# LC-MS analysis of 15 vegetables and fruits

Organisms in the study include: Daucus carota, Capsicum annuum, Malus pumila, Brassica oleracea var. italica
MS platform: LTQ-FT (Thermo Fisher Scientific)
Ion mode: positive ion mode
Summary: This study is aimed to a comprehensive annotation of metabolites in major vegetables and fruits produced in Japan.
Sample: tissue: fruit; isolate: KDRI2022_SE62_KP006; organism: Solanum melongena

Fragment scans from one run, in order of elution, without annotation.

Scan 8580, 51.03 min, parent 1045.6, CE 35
(373.3, 4), (411.3, 18), (429.2, 24), (429.8, 4), (433.9, 3), (573.2, 5), (575.1, 10), (591.0, 5), (701.3, 3), (725.3, 4), (737.2, 17), (753.3, 8), (853.2, 7), (859.3, 6), (864.6, 4), (870.1, 4), (883.2, 100), (907.1, 4), (938.8, 5), (984.9, 8), (1026.3, 5), (1027.3, 7)

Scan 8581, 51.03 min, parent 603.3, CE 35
(415.2, 100)

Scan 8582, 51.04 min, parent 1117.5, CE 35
(361.1, 17), (407.0, 16), (415.1, 23), (660.3, 37), (751.6, 23), (793.3, 21), (809.4, 54), (866.6, 20), (899.3, 22), (917.5, 29), (924.4, 33), (925.5, 31), (952.3, 21), (954.6, 27), (955.4, 33), (1035.8, 50), (1043.4, 36), (1063.9, 20), (1074.7, 42), (1081.3, 41), (1098.4, 66), (1099.5, 100)

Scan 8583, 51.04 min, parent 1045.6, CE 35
(411.2, 28), (429.4, 54), (430.4, 29), (591.3, 23), (591.9, 21), (717.5, 10), (737.0, 18), (738.5, 27), (753.5, 18), (865.5, 13), (866.4, 18), (881.9, 14), (883.4, 94), (884.4, 100), (913.9, 14), (927.5, 16), (956.4, 18), (986.6, 10), (1002.1, 25), (1016.5, 30), (1028.5, 61), (1029.4, 17)

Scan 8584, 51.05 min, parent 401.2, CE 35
(383.2, 100)

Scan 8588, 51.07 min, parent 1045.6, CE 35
(393.7, 3), (411.5, 16), (428.8, 14), (429.5, 42), (433.5, 4), (525.1, 3), (591.2, 16), (701.4, 3), (719.3, 3), (725.1, 5), (735.3, 2), (737.4, 10), (756.3, 4), (882.8, 10), (883.4, 100), (898.2, 7), (899.4, 3), (906.1, 2), (985.6, 2), (1016.1, 6), (1027.2, 10), (1031.9, 7)

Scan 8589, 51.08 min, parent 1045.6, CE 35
(360.2, 11), (379.1, 24), (429.4, 65), (430.3, 19), (458.4, 21), (475.2, 26), (592.2, 18), (668.2, 31), (720.4, 14), (738.3, 41), (762.0, 13), (854.5, 29), (883.4, 48), (884.5, 100), (900.7, 17), (957.5, 16), (978.1, 37), (1002.1, 18), (1008.4, 44), (1013.1, 11), (1027.6, 49), (1028.5, 49)

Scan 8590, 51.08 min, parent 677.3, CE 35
(351.4, 10), (409.3, 15), (410.2, 14), (467.3, 10), (489.1, 58), (514.3, 17), (543.3, 15), (547.4, 29), (580.8, 12), (592.2, 10), (595.1, 12), (601.4, 9), (627.2, 17), (632.3, 13), (633.5, 9), (640.6, 16), (645.1, 9), (657.9, 13), (658.7, 92), (659.4, 100), (660.5, 13), (668.4, 12)

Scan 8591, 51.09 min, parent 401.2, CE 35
(383.2, 100)

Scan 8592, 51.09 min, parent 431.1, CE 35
(214.1, 3), (243.0, 10), (412.2, 63), (413.1, 100)

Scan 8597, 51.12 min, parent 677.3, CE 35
(244.1, 5), (305.1, 7), (410.1, 6), (416.3, 6), (449.2, 9), (467.3, 9), (484.4, 7), (485.2, 9), (489.0, 39), (514.4, 6), (547.3, 8), (548.3, 6), (589.7, 5), (596.1, 14), (601.5, 5), (627.2, 25), (631.9, 10), (632.7, 9), (641.5, 10), (645.1, 8), (658.2, 28), (659.2, 100)

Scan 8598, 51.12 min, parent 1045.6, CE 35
(429.4, 41), (519.5, 19), (592.1, 43), (629.3, 9), (693.1, 9), (719.7, 14), (736.8, 9), (738.3, 36), (821.3, 11), (835.3, 9), (853.6, 8), (883.2, 100), (884.3, 41), (885.0, 20), (892.4, 20), (950.3, 9), (958.5, 8), (1002.5, 7), (1026.3, 23), (1028.4, 18), (1030.9, 9), (1033.0, 37)

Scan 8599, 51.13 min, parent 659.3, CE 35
(303.1, 4), (506.2, 4), (627.2, 100)

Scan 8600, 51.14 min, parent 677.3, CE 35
(351.3, 14), (383.2, 11), (385.3, 13), (428.5, 11), (499.3, 11), (503.2, 11), (517.0, 10), (543.4, 26), (561.5, 13), (601.9, 17), (603.4, 18), (608.3, 13), (632.2, 11), (637.3, 12), (642.4, 25), (646.0, 19), (656.9, 14), (659.4, 40), (660.3, 100), (661.6, 25), (664.4, 20), (668.4, 14)

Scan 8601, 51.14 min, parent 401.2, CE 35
(383.2, 100)

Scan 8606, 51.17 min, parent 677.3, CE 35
(300.9, 7), (305.0, 5), (467.3, 12), (471.2, 4), (479.1, 5), (485.2, 6), (489.2, 12), (497.2, 5), (515.4, 8), (520.2, 3), (547.3, 6), (589.6, 5), (595.5, 6), (616.6, 7), (627.0, 12), (633.3, 4), (640.6, 13), (641.2, 9), (644.9, 8), (646.2, 4), (658.4, 32), (659.2, 100)

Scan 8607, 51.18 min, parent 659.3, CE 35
(303.2, 3), (325.2, 2), (506.1, 5), (627.2, 100)

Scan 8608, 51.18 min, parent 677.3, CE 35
(388.0, 70), (412.4, 32), (428.3, 69), (484.6, 35), (486.4, 26), (488.9, 30), (490.0, 27), (497.4, 50), (515.4, 65), (516.3, 68), (544.2, 32), (582.3, 31), (596.8, 48), (602.2, 26), (606.1, 29), (632.0, 45), (642.2, 29), (646.3, 34), (659.7, 100), (660.5, 98), (661.3, 42), (668.6, 24)

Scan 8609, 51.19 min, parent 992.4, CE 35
(608.3, 2), (687.2, 4), (771.3, 3), (788.3, 4), (794.4, 2), (929.3, 4), (946.4, 4), (947.3, 5), (948.4, 2), (956.2, 3), (957.3, 7), (964.4, 6), (974.3, 100), (975.4, 20)

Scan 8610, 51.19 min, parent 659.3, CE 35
(303.1, 3), (506.2, 3), (507.3, 4), (627.3, 37), (628.2, 100)

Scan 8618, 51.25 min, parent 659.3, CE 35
(303.1, 4), (506.2, 4), (627.2, 100)

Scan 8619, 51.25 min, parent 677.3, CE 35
(252.6, 7), (428.2, 8), (468.3, 13), (484.1, 7), (486.3, 7), (489.0, 12), (490.1, 8), (497.5, 7), (508.6, 8), (521.8, 11), (556.2, 9), (560.2, 10), (581.5, 21), (582.5, 14), (588.7, 8), (597.2, 8), (619.0, 8), (631.5, 14), (642.1, 16), (659.5, 15), (660.3, 100), (677.4, 9)

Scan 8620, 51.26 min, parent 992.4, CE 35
(608.0, 2), (687.2, 4), (770.3, 3), (771.2, 4), (788.2, 4), (902.3, 2), (929.2, 3), (930.2, 3), (946.5, 3), (947.3, 3), (956.4, 4), (957.3, 6), (964.2, 6), (974.3, 100), (975.4, 21)

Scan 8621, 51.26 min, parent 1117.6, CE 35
(397.5, 26), (415.4, 29), (471.9, 36), (487.6, 26), (520.4, 34), (671.1, 50), (711.6, 26), (722.4, 32), (723.7, 23), (760.3, 53), (769.6, 41), (793.4, 36), (924.5, 25), (954.0, 36), (955.1, 32), (977.6, 27), (1021.4, 24), (1035.9, 26), (1084.3, 100), (1098.7, 89), (1099.4, 85), (1101.1, 43)

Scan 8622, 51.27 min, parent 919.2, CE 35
(303.0, 66), (465.1, 20), (757.0, 100)

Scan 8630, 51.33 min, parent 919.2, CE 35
(303.0, 63), (465.0, 22), (757.1, 100)

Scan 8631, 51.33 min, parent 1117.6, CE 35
(397.4, 32), (415.1, 100), (472.3, 26), (577.4, 36), (582.3, 45), (619.0, 32), (644.8, 26), (793.8, 95), (919.5, 33), (924.6, 76), (925.6, 29), (955.3, 83), (960.8, 41), (971.2, 23), (1035.9, 47), (1063.4, 26), (1070.9, 29), (1071.9, 36), (1073.5, 77), (1081.0, 39), (1098.5, 70), (1100.4, 32)

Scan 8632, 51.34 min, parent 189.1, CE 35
(171.0, 100)

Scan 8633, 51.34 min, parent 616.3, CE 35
(291.2, 5), (367.2, 3), (433.2, 2), (451.3, 60), (469.2, 100), (598.2, 16)

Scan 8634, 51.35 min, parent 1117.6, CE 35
(397.2, 18), (415.3, 36), (588.4, 12), (723.3, 15), (767.8, 14), (809.9, 27), (869.3, 18), (926.4, 26), (936.6, 17), (938.4, 36), (954.9, 28), (956.0, 34), (999.4, 18), (1036.6, 17), (1053.6, 20), (1064.2, 30), (1071.4, 35), (1086.5, 22), (1090.7, 33), (1099.3, 13), (1100.4, 100), (1104.5, 23)

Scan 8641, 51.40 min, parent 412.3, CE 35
(149.0, 2), (155.0, 2), (165.0, 2), (171.0, 2), (185.0, 3), (195.1, 4), (221.1, 2), (227.1, 3), (235.1, 2), (245.2, 3), (255.3, 5), (263.2, 5), (273.2, 22), (288.2, 17), (291.2, 100), (309.2, 40), (376.2, 3), (394.2, 26), (402.6, 3), (403.3, 3)

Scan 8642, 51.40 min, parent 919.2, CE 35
(303.1, 70), (465.1, 24), (757.0, 100)

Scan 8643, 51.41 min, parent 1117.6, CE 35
(340.9, 12), (415.3, 18), (472.3, 31), (501.2, 11), (512.4, 11), (577.3, 22), (612.4, 11), (662.8, 47), (687.5, 15), (701.3, 12), (707.3, 13), (773.1, 13), (809.2, 10), (822.6, 18), (848.6, 20), (879.3, 17), (955.0, 48), (1035.0, 45), (1053.7, 21), (1081.6, 13), (1099.3, 100), (1100.6, 15)

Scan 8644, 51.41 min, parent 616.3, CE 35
(291.1, 4), (349.3, 3), (451.2, 61), (469.2, 100), (598.2, 16), (607.1, 2)

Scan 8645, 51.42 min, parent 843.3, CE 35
(430.2, 20), (487.8, 20), (495.3, 22), (503.3, 55), (531.9, 21), (534.6, 30), (535.3, 24), (548.8, 41), (586.4, 27), (622.1, 25), (632.9, 23), (680.6, 100), (681.4, 65), (696.1, 28), (762.4, 26), (769.6, 20), (774.3, 32), (810.5, 44), (824.5, 65), (825.4, 71), (827.3, 40), (829.2, 48)

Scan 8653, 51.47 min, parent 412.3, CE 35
(171.1, 3), (179.1, 3), (195.0, 3), (249.2, 2), (255.2, 5), (263.2, 6), (273.3, 23), (288.2, 5), (291.2, 100), (309.2, 39), (376.3, 3), (394.2, 19), (403.0, 5)

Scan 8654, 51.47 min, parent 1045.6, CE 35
(356.2, 10), (406.9, 7), (429.4, 40), (471.9, 6), (493.1, 12), (591.3, 18), (641.9, 5), (701.7, 6), (715.6, 7), (718.7, 5), (725.2, 7), (727.3, 7), (737.3, 12), (824.3, 7), (853.2, 13), (871.6, 5), (879.1, 13), (883.3, 100), (919.3, 6), (954.4, 15), (1001.4, 6), (1027.1, 18)

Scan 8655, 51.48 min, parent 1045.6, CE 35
(428.9, 7), (528.0, 14), (592.3, 48), (620.9, 14), (719.6, 7), (728.9, 28), (753.6, 9), (866.8, 7), (883.3, 25), (884.6, 100), (891.2, 7), (917.2, 6), (970.5, 5), (975.7, 6), (977.4, 26), (1001.4, 9), (1003.1, 14), (1010.2, 7), (1013.3, 15), (1025.0, 17), (1028.5, 28), (1031.2, 17)

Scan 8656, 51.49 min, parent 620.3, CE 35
(256.1, 6), (274.1, 9), (279.2, 6), (306.1, 11), (311.3, 6), (324.1, 3), (370.2, 2), (455.3, 6), (473.3, 9), (491.2, 26), (502.1, 25), (583.7, 4), (584.3, 29), (602.1, 100)

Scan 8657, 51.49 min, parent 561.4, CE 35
(231.1, 4), (251.2, 5), (257.1, 19), (275.1, 3), (285.2, 4), (393.3, 3), (409.3, 4), (411.2, 10), (419.2, 10), (427.1, 3), (437.2, 30), (454.4, 5), (455.4, 22), (489.3, 2), (507.4, 6), (508.4, 6), (524.5, 3), (525.4, 38), (526.4, 20), (543.2, 100), (544.3, 30)

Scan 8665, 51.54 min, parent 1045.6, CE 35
(309.1, 10), (393.3, 11), (411.1, 28), (429.4, 20), (530.9, 10), (539.6, 11), (579.3, 18), (661.9, 13), (679.6, 11), (737.1, 33), (806.4, 17), (865.0, 12), (880.7, 20), (881.5, 12), (883.4, 100), (924.6, 12), (946.9, 12), (954.8, 12), (967.0, 9), (1001.0, 15), (1011.7, 11), (1017.9, 10)

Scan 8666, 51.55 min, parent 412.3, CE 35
(149.1, 2), (179.1, 3), (195.2, 3), (221.0, 2), (245.2, 2), (255.2, 4), (263.2, 4), (273.2, 23), (288.3, 6), (291.2, 100), (308.6, 3), (309.3, 40), (376.4, 3), (393.7, 8), (394.3, 16), (402.5, 6), (403.4, 7)

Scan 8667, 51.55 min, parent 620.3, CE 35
(256.0, 2), (274.1, 3), (306.1, 2), (455.3, 5), (473.4, 5), (491.1, 9), (502.2, 25), (584.3, 32), (602.1, 100)

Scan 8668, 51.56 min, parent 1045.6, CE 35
(324.2, 23), (358.3, 13), (394.2, 15), (412.3, 29), (430.1, 37), (584.5, 16), (591.9, 16), (619.1, 14), (662.6, 36), (690.4, 15), (706.1, 56), (761.4, 15), (790.4, 21), (815.0, 39), (854.1, 20), (883.1, 33), (884.4, 66), (942.1, 32), (990.1, 18), (1028.4, 100), (1036.1, 62), (1045.9, 22)

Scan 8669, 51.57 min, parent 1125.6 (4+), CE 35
(583.5, 28), (669.2, 54), (767.6, 27), (771.9, 33), (810.0, 32), (833.8, 27), (960.0, 38), (962.6, 28), (1012.1, 53), (1027.3, 29), (1054.7, 100), (1079.1, 33), (1081.5, 35), (1089.3, 41), (1090.2, 67), (1107.6, 57), (1257.5, 70), (1303.2, 49), (1421.1, 76), (1496.2, 31), (1506.5, 86), (1940.9, 27)

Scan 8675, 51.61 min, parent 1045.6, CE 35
(411.7, 7), (429.3, 18), (433.0, 11), (489.4, 9), (575.4, 7), (591.3, 8), (695.3, 7), (725.3, 5), (737.2, 10), (817.9, 9), (845.7, 6), (853.3, 18), (867.5, 9), (868.6, 5), (874.5, 13), (883.3, 100), (918.9, 10), (942.6, 4), (991.0, 7), (1015.9, 11), (1027.1, 26), (1029.4, 9)

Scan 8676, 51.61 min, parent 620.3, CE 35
(274.1, 4), (306.1, 4), (308.1, 2), (370.3, 3), (373.3, 2), (430.1, 5), (455.3, 8), (473.3, 8), (491.2, 11), (502.2, 22), (584.2, 44), (601.6, 7), (602.2, 100)

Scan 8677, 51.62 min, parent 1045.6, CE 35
(339.1, 21), (396.3, 20), (429.2, 23), (577.4, 22), (739.9, 42), (787.3, 29), (797.0, 35), (854.4, 36), (857.7, 22), (883.6, 28), (884.3, 100), (885.7, 26), (901.9, 26), (940.8, 58), (958.9, 35), (974.6, 21), (1002.7, 22), (1003.3, 43), (1020.3, 54), (1028.5, 32), (1029.7, 28), (1030.9, 63)

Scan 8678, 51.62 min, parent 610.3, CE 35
(222.0, 19), (330.2, 3), (340.3, 3), (358.3, 31), (359.9, 4), (364.3, 8), (372.3, 3), (389.2, 4), (471.3, 53), (521.4, 4), (522.4, 3), (535.4, 4), (538.4, 3), (539.3, 3), (564.8, 3), (574.4, 11), (575.4, 4), (582.5, 15), (591.8, 10), (592.4, 100), (593.4, 50), (594.4, 4)

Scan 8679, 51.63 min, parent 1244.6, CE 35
(459.4, 9), (524.9, 14), (626.3, 8), (627.1, 29), (628.3, 63), (771.4, 8), (789.3, 46), (790.2, 100), (847.5, 7), (954.2, 22), (1035.8, 22), (1052.5, 21), (1080.9, 26), (1081.7, 33), (1082.3, 99), (1121.0, 28), (1169.5, 8), (1182.9, 19), (1184.6, 23), (1212.2, 21), (1225.6, 74), (1227.8, 14)

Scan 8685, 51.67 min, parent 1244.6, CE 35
(443.1, 5), (518.2, 5), (627.4, 9), (628.5, 27), (635.1, 9), (691.2, 5), (740.4, 8), (756.8, 10), (790.2, 52), (841.1, 8), (954.3, 7), (992.9, 6), (997.7, 7), (1050.9, 9), (1082.2, 100), (1115.3, 5), (1190.7, 7), (1197.8, 20), (1200.5, 6), (1208.1, 7), (1212.4, 17), (1226.4, 25)

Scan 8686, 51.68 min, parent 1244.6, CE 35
(547.3, 45), (593.3, 22), (625.2, 24), (628.4, 52), (704.3, 25), (790.4, 60), (791.4, 27), (815.2, 33), (821.3, 20), (952.3, 39), (958.4, 39), (963.7, 61), (967.2, 33), (1071.3, 30), (1072.8, 31), (1082.1, 28), (1082.7, 23), (1083.5, 100), (1117.5, 17), (1178.0, 24), (1200.7, 23), (1227.1, 19)

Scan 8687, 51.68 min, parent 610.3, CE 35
(222.1, 8), (358.2, 16), (364.3, 3), (471.2, 100), (472.3, 2), (521.3, 3), (574.5, 4), (582.4, 6), (592.3, 48), (593.4, 23), (594.4, 3)

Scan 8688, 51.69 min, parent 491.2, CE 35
(176.9, 12), (201.0, 14), (215.2, 4), (223.1, 3), (235.0, 8), (239.1, 3), (247.1, 8), (253.1, 9), (263.2, 3), (271.0, 29), (281.0, 15), (299.1, 52), (312.2, 3), (317.2, 100), (329.4, 5), (333.0, 3), (421.0, 7), (427.4, 4), (445.0, 10), (445.7, 3), (455.0, 3), (473.3, 19)

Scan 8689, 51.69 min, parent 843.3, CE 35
(382.2, 21), (442.2, 16), (459.3, 22), (480.3, 16), (529.6, 14), (534.4, 23), (535.4, 20), (550.3, 18), (680.1, 33), (734.4, 17), (761.7, 28), (789.2, 15), (799.7, 22), (807.3, 29), (808.2, 30), (810.4, 14), (817.6, 57), (824.4, 100), (825.2, 29), (826.3, 27), (829.3, 58), (833.9, 39)

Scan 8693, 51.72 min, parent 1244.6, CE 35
(399.5, 18), (625.5, 26), (626.2, 26), (627.3, 100), (628.5, 64), (717.6, 26), (758.6, 17), (789.4, 30), (790.4, 54), (828.2, 16), (847.2, 27), (952.6, 16), (1027.8, 93), (1029.8, 45), (1034.3, 17), (1081.0, 33), (1082.1, 91), (1147.8, 24), (1211.9, 39), (1216.6, 32), (1219.2, 23), (1226.0, 34)

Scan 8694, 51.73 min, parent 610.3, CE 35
(222.1, 4), (358.2, 12), (471.2, 100), (574.4, 2), (582.4, 4), (592.3, 34), (593.4, 18)

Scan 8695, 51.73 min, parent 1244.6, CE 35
(437.2, 24), (595.7, 16), (597.4, 30), (606.4, 21), (610.3, 18), (627.5, 30), (628.6, 63), (629.4, 79), (673.5, 26), (757.0, 20), (791.4, 53), (810.0, 21), (885.0, 18), (939.2, 20), (953.1, 31), (999.3, 56), (1082.5, 85), (1083.4, 100), (1097.5, 20), (1139.8, 74), (1200.5, 36), (1227.3, 94)

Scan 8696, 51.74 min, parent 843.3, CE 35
(269.4, 9), (385.3, 10), (388.1, 9), (471.1, 10), (526.1, 15), (533.9, 12), (534.6, 14), (609.4, 10), (610.4, 13), (621.1, 13), (626.7, 13), (641.5, 9), (761.9, 36), (775.9, 23), (778.5, 11), (780.1, 11), (799.4, 19), (810.5, 11), (820.4, 19), (824.2, 100), (825.3, 29), (828.9, 18)

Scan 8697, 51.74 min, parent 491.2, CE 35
(165.0, 5), (176.9, 9), (226.3, 5), (237.0, 5), (247.2, 19), (253.2, 19), (271.0, 44), (281.2, 8), (293.2, 6), (299.2, 60), (317.1, 100), (329.4, 10), (387.1, 5), (421.1, 8), (442.5, 6), (445.2, 20), (449.1, 6), (472.2, 11), (473.4, 43), (475.2, 7), (481.9, 9), (482.5, 6)
